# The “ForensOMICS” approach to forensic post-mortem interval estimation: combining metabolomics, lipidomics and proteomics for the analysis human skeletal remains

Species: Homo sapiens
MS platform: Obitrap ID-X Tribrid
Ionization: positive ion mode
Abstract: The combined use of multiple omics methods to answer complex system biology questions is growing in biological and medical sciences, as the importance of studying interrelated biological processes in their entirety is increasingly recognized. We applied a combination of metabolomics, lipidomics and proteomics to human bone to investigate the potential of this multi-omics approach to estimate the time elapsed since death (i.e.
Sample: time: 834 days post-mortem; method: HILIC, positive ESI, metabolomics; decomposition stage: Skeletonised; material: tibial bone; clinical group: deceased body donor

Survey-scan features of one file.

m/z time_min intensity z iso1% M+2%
687.932 5.60 1.7e5 - - -
511.326 5.60 1.7e5 - - -
493.984 5.60 1.5e5 3 60 -
270.108 5.60 1.5e5 - - -
563.736 5.60 1.5e5 - - -
549.061 5.60 1.3e5 - - -
622.103 5.60 1.3e5 - - -
523.668 5.60 1.2e5 - - -
199.071 5.60 1.2e5 - - -
651.454 5.60 1.2e5 - - -
749.036 5.60 1.1e5 - - -
616.958 5.60 1.0e5 - - -
185.128 5.60 1.0e5 - - -
224.150 5.60 9.9e4 - - -
539.717 5.60 9.6e4 - - -
865.594 5.60 9.6e4 2 89 -
127.086 5.60 8.9e4 - - -
624.955 5.60 8.9e4 - - -
923.635 5.60 8.7e4 1 76 -
229.129 5.60 8.1e4 - - -
287.134 5.60 8.0e4 - - -
124.075 5.60 7.9e4 - - -
556.440 5.60 7.6e4 - - -
214.118 5.63 2.9e5 1 15 -
598.418 5.63 9.3e4 - - -
946.151 5.63 8.7e4 - - -
442.229 5.63 7.5e4 - - -
238.079 5.64 1.4e5 - - -
320.207 5.64 9.8e4 - - -
579.926 5.69 3.9e5 - - -
594.444 5.69 3.2e5 - - -
173.461 5.69 3.1e5 - - -
326.377 5.69 2.8e5 - - -
508.324 5.69 2.7e5 - - -
607.428 5.69 2.0e5 - - -
128.081 5.69 2.0e5 - - -
483.375 5.69 1.8e5 - - -
196.144 5.69 1.7e5 - - -
558.415 5.69 1.7e5 - - -
528.405 5.69 1.6e5 - - -
949.720 5.69 1.4e5 - - -
539.048 5.69 1.3e5 3 117 -
316.197 5.69 1.3e5 - - -
861.667 5.69 1.3e5 - - -
644.407 5.69 1.3e5 - - -
612.759 5.69 1.2e5 - - -
570.456 5.69 1.2e5 - - -
498.266 5.69 1.2e5 - - -
598.084 5.69 1.2e5 - - -
394.171 5.69 1.2e5 - - -
611.386 5.69 1.1e5 - - -
700.555 5.69 1.1e5 - - -
651.119 5.69 1.1e5 - - -
524.450 5.69 1.0e5 - - -
685.563 5.69 1.0e5 - - -
568.476 5.69 9.7e4 - - -
413.214 5.69 9.7e4 - - -
740.462 5.69 9.7e4 - - -
625.727 5.69 9.3e4 - - -
690.994 5.69 9.1e4 - - -
754.472 5.69 9.0e4 - - -
732.459 5.69 8.9e4 - - -
567.694 5.69 8.6e4 - - -
666.129 5.69 8.4e4 3 127 -
555.854 5.69 8.4e4 - - -
227.150 5.69 8.1e4 - - -
844.585 5.69 8.1e4 - - -
496.420 5.69 8.1e4 - - -
445.789 5.69 7.6e4 - - -
789.611 5.69 7.5e4 - - -
399.234 5.69 7.3e4 - - -
945.649 5.69 7.3e4 - - -
841.522 5.73 9.9e4 - - -
341.181 5.73 8.5e4 - - -
755.529 5.74 4.1e5 2 83 -
513.386 5.74 3.7e5 - - -
426.245 5.74 3.7e5 1 21 -
836.085 5.74 3.5e5 - - -
157.108 5.74 3.5e5 - - -
799.555 5.74 3.4e5 2 61 -
777.542 5.74 3.1e5 - - -
860.664 5.74 2.7e5 - - -
491.373 5.74 2.7e5 - - -
904.690 5.74 2.6e5 1 68 -
608.383 5.74 2.6e5 - - -
668.480 5.74 2.6e5 - - -
728.586 5.74 2.5e5 - - -
572.430 5.74 2.5e5 - - -
577.742 5.74 2.4e5 - - -
948.716 5.74 2.3e5 - - -
582.035 5.74 2.2e5 - - -
118.086 5.74 2.1e5 - - -
992.743 5.74 2.1e5 1 60 -
563.402 5.74 2.1e5 - - -
816.638 5.74 2.1e5 - - -
548.726 5.74 2.0e5 - - -
879.610 5.74 2.0e5 - - -
819.508 5.74 2.0e5 1 31 -
382.208 5.74 1.9e5 - - -
821.568 5.74 1.9e5 1 58 -
721.505 5.74 1.9e5 1 53 -
731.958 5.74 1.9e5 - - -
433.283 5.74 1.9e5 - - -
858.599 5.74 1.7e5 - - -
772.612 5.74 1.7e5 - - -
533.339 5.74 1.7e5 2 66 -
843.581 5.74 1.7e5 2 110 -
621.893 5.74 1.6e5 - - -
682.997 5.74 1.6e5 - - -
275.074 5.74 1.6e5 - - -
797.997 5.74 1.6e5 2 56 -
660.984 5.74 1.6e5 - - -
526.430 5.74 1.6e5 - - -
553.724 5.74 1.5e5 3 107 -
920.685 5.74 1.5e5 - - -
438.378 5.74 1.5e5 - - -
506.391 5.74 1.5e5 - - -
876.658 5.74 1.5e5 - - -
158.117 5.74 1.5e5 - - -
788.607 5.74 1.5e5 - - -
621.768 5.74 1.4e5 - - -
552.481 5.74 1.4e5 - - -
356.192 5.74 1.4e5 - - -
413.250 5.74 1.3e5 - - -
327.213 5.74 1.3e5 - - -
508.456 5.74 1.3e5 - - -
396.187 5.74 1.3e5 - - -
776.484 5.74 1.3e5 - - -
924.137 5.74 1.3e5 - - -
192.138 5.74 1.3e5 - - -
607.762 5.74 1.3e5 - - -
568.733 5.74 1.2e5 - - -
596.508 5.74 1.2e5 - - -
901.622 5.74 1.2e5 - - -
440.261 5.74 1.2e5 - - -
577.867 5.74 1.2e5 2 44 -
404.190 5.74 1.2e5 - - -
710.446 5.74 1.1e5 - - -
524.373 5.74 1.1e5 - - -
832.633 5.74 1.1e5 1 77 -
636.778 5.74 1.1e5 3 60 -
453.245 5.74 1.1e5 - - -
423.274 5.74 1.0e5 - - -
483.877 5.74 1.0e5 - - -
744.581 5.74 1.0e5 1 59 -
479.309 5.74 1.0e5 - - -
394.352 5.74 9.3e4 - - -
757.034 5.74 9.2e4 - - -
593.087 5.74 9.1e4 - - -
305.156 5.74 9.0e4 - - -
468.388 5.74 8.9e4 - - -
653.412 5.74 8.7e4 - - -
384.187 5.74 8.6e4 - - -
612.503 5.74 8.6e4 - - -
534.386 5.74 8.4e4 - - -
651.788 5.74 8.4e4 - - -
848.513 5.74 8.3e4 - - -
393.209 5.74 8.3e4 - - -
371.227 5.74 8.1e4 - - -
713.008 5.74 8.0e4 - - -
892.540 5.74 7.7e4 - - -
436.399 5.74 7.5e4 - - -
327.381 5.74 7.5e4 - - -
190.118 5.77 1.8e5 - - -
146.117 5.79 2.6e5 - - -
228.170 5.79 1.5e5 - - -
638.971 5.79 1.2e5 - - -
880.613 5.79 1.0e5 - - -
400.218 5.79 9.9e4 - - -
540.445 5.79 9.2e4 - - -
277.165 5.79 9.1e4 - - -
924.638 5.79 7.5e4 - - -
564.357 5.83 3.7e5 - - -
202.179 5.83 3.4e5 1 15 -
116.081 5.83 3.3e5 - - -
563.067 5.83 2.7e5 - - -
592.752 5.83 1.7e5 - - -
705.010 5.83 1.5e5 - - -
266.110 5.83 1.4e5 - - -
583.074 5.83 1.4e5 - - -
640.534 5.83 1.3e5 - - -
539.281 5.83 1.2e5 - - -
622.439 5.83 1.1e5 - - -
622.394 5.83 1.0e5 - - -
131.081 5.83 1.0e5 - - -
612.425 5.83 1.0e5 - - -
597.749 5.83 9.8e4 - - -
444.190 5.83 9.0e4 - - -
844.584 5.83 7.9e4 - - -
526.297 5.83 7.8e4 - - -
228.145 5.88 8.6e4 - - -
358.208 5.89 2.9e5 - - -
568.398 5.89 1.4e5 - - -
371.203 5.89 1.3e5 - - -
163.122 5.89 1.0e5 - - -
351.106 5.89 9.7e4 - - -
567.694 5.89 9.5e4 - - -
572.932 5.89 9.4e4 - - -
665.794 5.89 9.1e4 - - -
612.758 5.89 8.7e4 - - -
